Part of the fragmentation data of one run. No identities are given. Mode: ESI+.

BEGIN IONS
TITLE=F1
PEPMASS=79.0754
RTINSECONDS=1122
61.011 34
62.019 9
62.990 3
63.998 100
END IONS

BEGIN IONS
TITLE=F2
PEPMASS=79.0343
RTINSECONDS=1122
61.011 35
62.019 8
62.990 4
63.998 100
END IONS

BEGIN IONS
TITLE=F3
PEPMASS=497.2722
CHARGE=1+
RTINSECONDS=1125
229.069 12
231.084 100
421.256 34
497.277 1
END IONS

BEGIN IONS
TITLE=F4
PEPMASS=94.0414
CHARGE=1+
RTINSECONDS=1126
55.018 1
65.039 2
66.047 20
92.058 1
94.041 100
END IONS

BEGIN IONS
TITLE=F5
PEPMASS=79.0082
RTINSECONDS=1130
61.011 34
62.019 8
62.990 4
63.998 100
END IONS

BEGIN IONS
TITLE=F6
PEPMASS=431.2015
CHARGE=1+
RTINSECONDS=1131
62.982 4
90.977 5
95.086 2
109.101 1
118.972 1
120.987 10
158.964 6
162.998 35
165.014 46
311.160 2
355.186 100
373.196 2
413.233 1
413.267 1
END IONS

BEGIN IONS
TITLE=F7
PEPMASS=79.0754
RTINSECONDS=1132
61.011 34
62.019 8
62.990 4
63.998 100
END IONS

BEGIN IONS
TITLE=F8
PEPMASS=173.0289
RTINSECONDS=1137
101.060 1
111.044 4
116.966 6
129.055 1
130.982 9
131.086 3
141.003 1
144.998 9
145.102 3
154.982 1
155.071 3
156.998 6
159.013 100
173.029 27
END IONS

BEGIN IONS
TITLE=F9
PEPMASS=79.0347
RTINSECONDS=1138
61.011 35
62.019 9
62.990 4
63.998 100
END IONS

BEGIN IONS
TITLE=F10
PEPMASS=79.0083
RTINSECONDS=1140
61.011 34
62.019 8
62.990 4
63.998 100
END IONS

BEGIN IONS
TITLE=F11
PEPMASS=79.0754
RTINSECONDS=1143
61.011 35
62.019 8
62.990 3
63.998 100
END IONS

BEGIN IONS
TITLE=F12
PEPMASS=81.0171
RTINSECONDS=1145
61.011 1
63.007 22
64.014 5
64.986 2
65.994 63
79.054 2
81.017 100
END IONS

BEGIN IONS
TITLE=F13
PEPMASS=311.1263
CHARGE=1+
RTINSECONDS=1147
62.982 2
81.070 2
83.049 1
95.086 3
109.101 2
119.086 1
121.101 2
125.097 2
133.101 2
135.117 2
142.939 100
153.128 2
159.117 2
209.191 3
223.075 2
237.093 2
251.179 1
279.194 4
293.154 2
293.190 2
293.211 3
311.127 41
END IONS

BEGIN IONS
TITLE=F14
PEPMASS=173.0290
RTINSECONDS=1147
101.060 2
111.044 4
116.966 6
129.055 2
130.982 10
131.086 4
141.003 2
144.998 10
145.101 3
154.982 1
155.071 4
156.998 6
159.013 100
171.014 1
173.029 27
END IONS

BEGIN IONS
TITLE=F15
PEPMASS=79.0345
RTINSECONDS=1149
61.011 34
62.019 8
62.990 4
63.998 100
END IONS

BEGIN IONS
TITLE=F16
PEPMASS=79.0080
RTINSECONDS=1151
61.011 34
62.019 8
62.990 4
63.998 100
END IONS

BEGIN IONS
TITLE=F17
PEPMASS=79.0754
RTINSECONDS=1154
61.011 35
62.019 9
62.990 4
63.998 100
END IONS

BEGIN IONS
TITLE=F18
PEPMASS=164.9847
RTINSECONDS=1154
68.982 3
86.993 7
90.948 4
95.050 5
95.086 4
101.009 16
104.964 9
105.003 13
109.102 4
118.980 4
119.019 100
119.086 4
122.974 7
132.959 3
133.029 4
133.035 29
137.030 31
137.096 4
147.081 3
147.117 4
150.969 5
151.046 10
END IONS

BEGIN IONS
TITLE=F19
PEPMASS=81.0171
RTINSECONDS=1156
61.011 1
63.007 23
64.014 6
64.986 2
65.994 63
79.054 2
81.017 100
END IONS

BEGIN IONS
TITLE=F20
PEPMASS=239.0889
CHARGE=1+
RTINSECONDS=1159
72.045 4
86.995 3
95.086 5
102.864 4
109.101 4
143.085 5
155.085 4
169.102 7
183.117 8
191.228 3
197.133 6
221.096 3
225.043 5
239.090 100
END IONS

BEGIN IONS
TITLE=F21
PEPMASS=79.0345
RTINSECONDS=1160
61.011 34
62.019 8
62.990 3
63.998 100
END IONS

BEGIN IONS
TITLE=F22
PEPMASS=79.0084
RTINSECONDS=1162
61.011 35
62.019 9
62.990 4
63.998 100
END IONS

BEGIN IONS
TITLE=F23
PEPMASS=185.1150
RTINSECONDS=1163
55.055 4
73.075 3
78.918 4
129.071 5
139.043 8
143.086 9
157.102 10
170.110 7
185.115 100
END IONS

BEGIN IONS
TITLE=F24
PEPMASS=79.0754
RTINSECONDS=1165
61.011 34
62.019 8
62.990 3
63.998 100
END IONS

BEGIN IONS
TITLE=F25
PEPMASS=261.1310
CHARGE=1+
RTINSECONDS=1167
69.070 1
93.070 1
95.086 1
107.086 1
109.101 2
121.102 1
133.101 1
135.117 1
141.107 1
145.102 1
147.117 2
149.133 1
159.117 1
161.133 1
173.133 2
187.149 2
201.165 2
203.969 1
215.180 2
243.175 1
243.211 2
261.131 100
END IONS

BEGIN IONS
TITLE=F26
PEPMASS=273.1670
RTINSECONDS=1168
62.982 1
81.070 1
90.977 1
93.070 1
95.086 1
105.070 1
119.086 1
123.117 1
133.102 1
145.102 1
147.117 1
159.117 1
162.998 2
173.133 1
175.112 1
199.149 2
213.165 1
227.180 3
240.151 1
255.175 45
255.209 2
273.168 100
END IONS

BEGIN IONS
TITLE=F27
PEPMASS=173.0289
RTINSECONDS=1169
80.946 1
101.060 1
111.044 3
116.966 5
129.055 1
130.982 9
131.086 3
141.003 1
144.998 11
145.102 2
155.070 3
156.998 6
159.013 100
171.013 1
173.029 27
END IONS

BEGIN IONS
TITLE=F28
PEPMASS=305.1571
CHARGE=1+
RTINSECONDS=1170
67.054 1
69.070 1
81.070 2
81.968 1
88.960 1
95.086 2
111.117 1
121.101 1
125.096 1
139.112 1
149.133 2
159.117 1
211.842 1
253.729 1
269.228 1
273.184 2
281.909 1
287.201 3
287.237 2
289.702 1
305.157 100
END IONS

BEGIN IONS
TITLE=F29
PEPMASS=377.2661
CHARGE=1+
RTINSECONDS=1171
62.982 7
63.924 5
65.090 6
155.893 6
187.058 7
202.039 5
262.044 6
297.239 8
313.214 97
345.204 9
345.240 100
377.269 45
END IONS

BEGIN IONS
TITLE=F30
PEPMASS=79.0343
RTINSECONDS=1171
61.011 34
62.019 8
62.990 4
63.998 100
END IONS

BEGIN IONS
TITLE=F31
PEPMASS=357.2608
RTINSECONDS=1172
62.982 1
95.086 1
108.848 1
135.117 1
142.939 1
217.783 1
228.990 1
289.007 1
321.662 1
325.179 1
339.193 1
357.261 100
END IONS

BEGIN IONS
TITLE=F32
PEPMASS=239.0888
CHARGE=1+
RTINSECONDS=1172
57.070 3
72.044 3
81.070 3
90.977 5
91.055 4
95.086 5
157.102 3
183.117 3
191.851 3
195.812 3
197.132 5
221.133 4
221.153 3
225.043 5
225.055 3
239.089 100
END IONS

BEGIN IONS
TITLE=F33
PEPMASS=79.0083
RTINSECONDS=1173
61.011 35
62.019 8
62.990 4
63.998 100
END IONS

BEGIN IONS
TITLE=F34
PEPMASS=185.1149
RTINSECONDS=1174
53.083 4
60.058 4
73.973 3
75.882 4
78.931 4
84.877 4
89.985 3
129.018 5
139.043 7
143.086 10
157.102 12
170.110 4
171.990 4
185.115 100
END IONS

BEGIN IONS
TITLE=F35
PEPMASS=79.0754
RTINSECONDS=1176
61.011 35
62.019 8
62.990 4
63.998 100
END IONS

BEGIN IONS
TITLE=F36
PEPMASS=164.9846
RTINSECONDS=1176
68.982 2
86.993 6
91.024 2
95.049 3
95.086 4
101.008 10
104.964 8
105.003 10
105.070 3
109.065 3
109.101 4
118.980 3
119.019 100
119.086 4
122.974 3
123.014 3
133.035 33
137.030 30
137.096 3
147.117 4
150.969 3
151.045 11
END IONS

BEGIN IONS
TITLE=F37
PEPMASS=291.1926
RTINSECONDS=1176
69.070 4
78.882 4
95.086 5
109.101 7
133.102 5
208.954 7
208.964 4
228.086 4
245.191 5
249.185 9
273.184 4
273.222 6
291.193 100
END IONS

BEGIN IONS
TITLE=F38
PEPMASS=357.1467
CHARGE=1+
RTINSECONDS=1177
62.982 1
67.054 1
69.070 1
78.967 1
81.070 1
85.958 1
95.086 1
98.881 1
109.102 2
121.101 1
123.117 1
132.916 1
133.102 1
135.117 1
142.939 3
164.113 1
210.047 2
272.697 1
325.214 1
339.122 1
339.195 2
357.148 100
END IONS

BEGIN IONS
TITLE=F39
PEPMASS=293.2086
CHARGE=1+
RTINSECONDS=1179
57.070 3
62.060 3
69.070 4
70.002 3
95.086 7
98.069 3
109.101 5
123.024 5
126.150 3
180.821 3
261.147 4
293.209 100
END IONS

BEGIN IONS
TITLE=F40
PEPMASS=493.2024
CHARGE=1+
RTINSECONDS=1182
85.889 3
90.977 6
101.136 2
109.101 2
268.709 3
313.320 3
357.148 100
365.193 4
390.913 3
395.239 3
413.326 5
425.215 11
454.102 3
END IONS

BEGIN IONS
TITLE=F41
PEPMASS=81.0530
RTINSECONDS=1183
54.042 1
61.011 1
63.007 23
64.014 5
64.986 2
65.994 68
79.054 3
81.053 100
END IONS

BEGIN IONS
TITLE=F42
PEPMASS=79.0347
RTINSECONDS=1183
61.011 35
62.019 9
62.990 4
63.998 100
END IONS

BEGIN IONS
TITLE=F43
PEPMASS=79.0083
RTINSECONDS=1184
61.011 34
62.019 8
62.990 3
63.998 100
END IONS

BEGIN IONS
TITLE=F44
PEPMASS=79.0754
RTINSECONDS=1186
61.011 35
62.019 9
62.990 4
63.998 100
END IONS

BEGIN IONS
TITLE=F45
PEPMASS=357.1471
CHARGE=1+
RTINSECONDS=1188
57.070 1
62.982 1
85.976 1
89.912 1
91.058 1
95.086 1
109.101 1
113.067 1
142.939 1
197.135 1
250.241 1
263.733 1
268.264 1
325.180 2
325.215 1
326.767 1
339.194 1
339.233 1
357.148 100
END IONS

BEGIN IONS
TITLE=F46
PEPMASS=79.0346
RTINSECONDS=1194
61.011 35
62.019 9
62.990 4
63.998 100
END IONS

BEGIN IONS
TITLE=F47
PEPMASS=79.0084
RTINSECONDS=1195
61.011 35
62.019 8
62.990 3
63.998 100
END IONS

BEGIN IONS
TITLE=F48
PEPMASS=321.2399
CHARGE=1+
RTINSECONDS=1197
57.070 7
62.982 7
63.047 5
69.070 21
81.070 11
83.086 12
95.086 21
97.101 14
111.117 10
121.102 6
123.117 10
149.133 9
195.063 9
209.057 14
243.916 7
301.774 6
303.231 14
321.241 100
END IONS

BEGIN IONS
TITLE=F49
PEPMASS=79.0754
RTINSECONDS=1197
61.011 34
62.019 9
62.990 4
63.998 100
END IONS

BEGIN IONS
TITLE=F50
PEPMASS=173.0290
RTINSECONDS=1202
101.060 1
111.044 3
116.966 5
130.982 10
131.086 2
141.003 1
144.998 11
154.982 1
155.071 3
156.998 6
159.013 100
173.029 25
END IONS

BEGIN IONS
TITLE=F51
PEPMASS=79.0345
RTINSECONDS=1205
61.011 33
62.019 8
62.990 3
63.998 100
END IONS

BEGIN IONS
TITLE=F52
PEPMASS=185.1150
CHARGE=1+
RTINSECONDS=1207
57.921 3
97.121 3
129.018 12
139.042 10
185.115 100
END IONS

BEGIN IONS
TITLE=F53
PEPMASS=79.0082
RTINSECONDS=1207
61.011 34
62.019 8
62.990 3
63.998 100
END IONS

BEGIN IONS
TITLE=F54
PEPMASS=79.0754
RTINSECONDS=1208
61.011 34
62.019 8
62.990 3
63.998 100
END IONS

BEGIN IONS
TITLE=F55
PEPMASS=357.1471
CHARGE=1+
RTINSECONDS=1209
62.982 3
68.970 1
79.012 1
91.058 1
133.847 1
135.979 1
142.939 2
194.028 1
208.976 1
208.986 2
220.222 1
307.168 1
321.241 11
321.260 2
339.194 1
339.232 2
357.148 100
END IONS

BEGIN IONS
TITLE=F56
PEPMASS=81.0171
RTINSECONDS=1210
53.039 1
54.042 1
61.011 1
63.007 22
64.014 4
64.986 2
65.994 59
79.054 3
81.017 100
END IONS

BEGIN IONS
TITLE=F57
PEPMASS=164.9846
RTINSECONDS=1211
68.982 2
86.993 6
90.948 2
91.024 3
95.049 2
101.008 11
104.953 1
104.964 6
105.004 9
118.980 2
119.019 100
119.086 2
122.974 2
123.014 3
132.959 3
133.035 34
136.990 3
137.030 25
137.096 2
150.969 2
151.045 12
164.985 2
END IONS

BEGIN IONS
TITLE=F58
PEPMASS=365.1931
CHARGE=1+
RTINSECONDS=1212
62.982 9
99.006 8
126.053 8
135.117 5
149.098 4
181.867 4
185.042 6
195.965 4
203.053 15
229.081 5
262.215 6
307.272 6
365.190 100
END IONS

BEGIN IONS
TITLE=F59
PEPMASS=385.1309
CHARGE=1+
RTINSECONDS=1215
62.982 1
144.993 1
207.972 1
273.006 1
313.181 1
339.239 1
385.131 100
END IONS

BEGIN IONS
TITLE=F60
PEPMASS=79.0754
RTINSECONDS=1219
61.011 34
62.019 8
62.990 3
63.998 100
END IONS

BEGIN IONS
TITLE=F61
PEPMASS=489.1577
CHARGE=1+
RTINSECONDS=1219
53.911 4
90.977 5
158.965 4
285.813 4
465.679 4
489.159 100
END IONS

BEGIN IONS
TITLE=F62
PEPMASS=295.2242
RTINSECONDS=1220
62.036 13
86.911 15
90.977 100
158.964 21
185.043 75
187.059 15
231.966 13
295.225 68
END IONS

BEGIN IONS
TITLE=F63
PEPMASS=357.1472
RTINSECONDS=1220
62.982 2
142.938 2
170.038 1
208.982 3
212.988 1
321.241 19
339.194 1
357.148 100
END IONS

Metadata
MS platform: Q Exactive HF
Study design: Surface water samples from Luxembourgish rivers were collected roughly every four weeks and concentrated by solid-phase extraction. Extracts were screened for pharmaceuticals and their transformation products by non-target LC-HRMS. The design allows comparison of sampling year and month.
This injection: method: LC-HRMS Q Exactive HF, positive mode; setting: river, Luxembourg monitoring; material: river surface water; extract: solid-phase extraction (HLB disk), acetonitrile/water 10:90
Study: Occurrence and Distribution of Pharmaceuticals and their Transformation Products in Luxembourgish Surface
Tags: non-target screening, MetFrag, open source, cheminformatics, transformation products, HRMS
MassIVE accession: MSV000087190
